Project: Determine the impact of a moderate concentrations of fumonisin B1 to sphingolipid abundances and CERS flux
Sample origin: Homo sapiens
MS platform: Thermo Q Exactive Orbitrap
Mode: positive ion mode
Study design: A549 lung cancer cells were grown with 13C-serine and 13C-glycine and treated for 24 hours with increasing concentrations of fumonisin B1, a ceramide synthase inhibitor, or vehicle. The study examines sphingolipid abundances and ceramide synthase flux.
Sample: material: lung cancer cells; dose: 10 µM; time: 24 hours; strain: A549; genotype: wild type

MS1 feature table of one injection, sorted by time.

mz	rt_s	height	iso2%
285.074	111	1.5e5	-
226.988	111	4.2e5	-
309.131	111	4.1e5	-
290.160	111	4.0e5	-
292.960	111	2.5e5	-
281.100	111	2.4e5	-
242.962	111	1.5e5	-
255.120	112	1.8e5	-
297.131	113	4.8e5	17
299.089	113	4.7e5	-
369.131	113	3.9e5	-
225.074	113	2.2e5	-
287.089	113	1.8e5	-
297.074	113	1.3e5	-
283.115	113	6.0e5	30
353.157	113	4.7e5	-
293.136	113	2.9e5	-
307.095	113	2.2e5	-
281.079	113	2.1e5	-
351.142	113	2.0e5	-
312.093	113	1.5e5	-
251.089	113	1.5e5	-
280.124	113	1.2e5	-
283.152	114	2.0e5	-
321.131	114	1.9e5	-
313.162	114	1.6e5	-
371.147	115	1.8e5	-
353.100	115	1.5e5	-
295.095	116	6.6e5	9
253.105	116	5.5e5	-
313.105	116	4.2e5	-
357.131	116	3.3e5	-
271.115	116	2.9e5	-
355.173	116	2.5e5	-
345.131	116	1.9e5	-
309.110	116	1.9e5	-
307.116	116	1.6e5	-
279.121	116	8.9e5	-
267.121	116	6.0e5	-
277.105	116	4.6e5	-
265.105	116	4.1e5	-
293.079	116	3.3e5	-
341.157	116	3.2e5	-
291.120	116	3.2e5	-
355.116	116	2.1e5	-
329.157	116	1.9e5	-
337.126	116	1.8e5	-
327.121	116	1.8e5	-
337.105	116	1.4e5	-
367.116	116	1.3e5	-
253.141	116	1.3e5	-
323.089	116	1.2e5	-
283.095	117	3.0e5	-
269.135	117	4.3e5	-
255.063	117	1.6e5	-
249.110	118	2.0e5	-
637.149	121	1.3e5	-
272.149	121	1.9e5	-
365.158	121	1.4e5	-
274.165	122	4.7e5	-
242.917	122	3.8e5	-
251.126	122	3.0e5	-
341.100	122	1.7e5	-
288.075	122	1.6e5	-
261.110	122	1.3e5	-
239.089	122	5.2e5	-
353.136	122	2.9e5	-
639.156	122	2.1e5	-
237.110	122	2.0e5	-
339.178	122	1.4e5	-
285.131	123	3.0e5	-
269.078	123	1.8e5	-
301.105	123	1.7e5	-
300.876	123	1.3e5	-
281.136	124	2.8e5	-
248.150	126	1.3e5	-
297.110	127	1.6e5	-
263.126	128	2.1e5	-
327.178	128	2.0e5	-
265.141	128	1.5e5	-
617.174	128	2.4e5	-
257.139	129	1.3e5	-
220.935	130	2.3e5	-
337.162	130	4.3e5	-
615.167	130	1.8e5	-
273.167	130	1.4e5	-
325.162	134	3.1e5	-
341.137	134	1.6e5	-
397.163	138	1.3e5	-
295.152	139	3.8e5	-
381.189	139	3.0e5	-
335.147	139	1.6e5	-
258.170	139	1.5e5	-
339.121	141	4.2e5	-
343.173	144	1.9e5	-
288.181	146	1.2e5	-
323.147	149	6.3e5	-
318.192	150	6.0e5	-
359.147	150	1.2e5	-
292.176	153	1.6e5	-
369.189	158	1.7e5	-
383.204	158	1.6e5	-
330.191	158	1.4e5	-
309.167	158	1.2e5	-
348.202	162	2.5e5	-
397.184	166	2.4e5	-
413.158	166	1.3e5	-
311.147	169	4.6e5	-
339.142	177	4.1e5	-
392.228	177	4.0e5	-
355.116	177	3.3e5	-
300.181	177	1.3e5	-
297.170	182	1.3e5	-
304.176	188	2.1e5	-
299.147	191	1.8e5	-
334.186	198	1.1e6	-
302.197	203	4.6e5	-
299.186	203	1.4e5	-
237.029	204	3.8e5	-
343.116	210	1.5e5	-
307.152	210	1.5e5	-
276.181	210	1.5e5	-
327.142	215	2.8e5	-
322.186	217	1.5e5	-
315.160	222	2.7e5	-
255.159	222	1.9e5	-
357.131	231	1.9e5	-
376.233	234	5.3e5	-
341.158	234	3.9e5	-
385.184	234	2.0e5	-
336.202	238	1.3e6	-
331.191	239	7.4e5	-
301.165	239	1.4e5	-
313.180	240	1.9e5	-
376.197	241	1.3e5	-
388.233	243	2.0e5	-
309.170	243	1.5e5	-
283.191	249	2.4e5	-
372.239	249	1.4e5	-
392.228	249	3.4e5	-
380.228	249	2.5e5	-
397.148	249	1.5e5	-
351.178	252	1.7e5	-
346.223	253	7.9e5	-
316.176	253	2.2e5	-
293.172	253	1.4e5	-
288.217	254	1.9e5	-
271.191	256	3.7e5	-
273.170	258	1.2e5	-
420.260	259	6.2e5	-
320.207	259	3.5e5	-
358.223	259	2.5e5	-
425.215	259	2.5e5	-
462.270	259	2.2e5	-
290.196	259	2.1e5	-
341.196	259	2.1e5	-
285.170	259	1.8e5	-
357.190	259	1.2e5	-
313.165	259	1.2e5	-
406.208	259	1.2e5	-
350.218	261	1.3e5	-
285.206	261	2.0e5	-
307.188	261	1.3e5	-
311.186	262	5.0e5	-
394.244	265	5.2e5	-
374.218	265	2.3e5	-
374.254	265	2.1e5	-
404.229	265	1.7e5	-
364.197	265	1.4e5	-
342.228	265	1.4e5	-
506.297	266	2.8e5	-
325.201	266	2.6e5	-
474.307	266	1.5e5	-
474.270	266	1.4e5	-
269.175	266	1.9e5	-
399.200	267	2.4e5	-
494.297	267	1.7e5	-
344.207	267	1.3e5	-
332.207	268	3.2e5	-
253.180	268	2.2e5	-
414.249	268	1.5e5	-
390.213	269	1.5e5	-
422.239	271	2.0e5	-
345.191	271	1.5e5	-
295.191	272	5.5e5	-
436.255	273	7.8e5	-
379.216	273	3.4e5	-
267.160	273	1.6e5	-
348.238	273	1.2e5	-
488.286	276	1.6e5	-
448.255	277	5.9e5	-
367.173	277	5.0e5	-
416.265	277	4.2e5	-
390.249	277	3.5e5	-
344.243	277	2.9e5	-
490.302	277	2.8e5	-
287.186	277	1.9e5	-
448.291	277	1.7e5	-
339.217	277	1.7e5	-
430.281	277	1.4e5	-
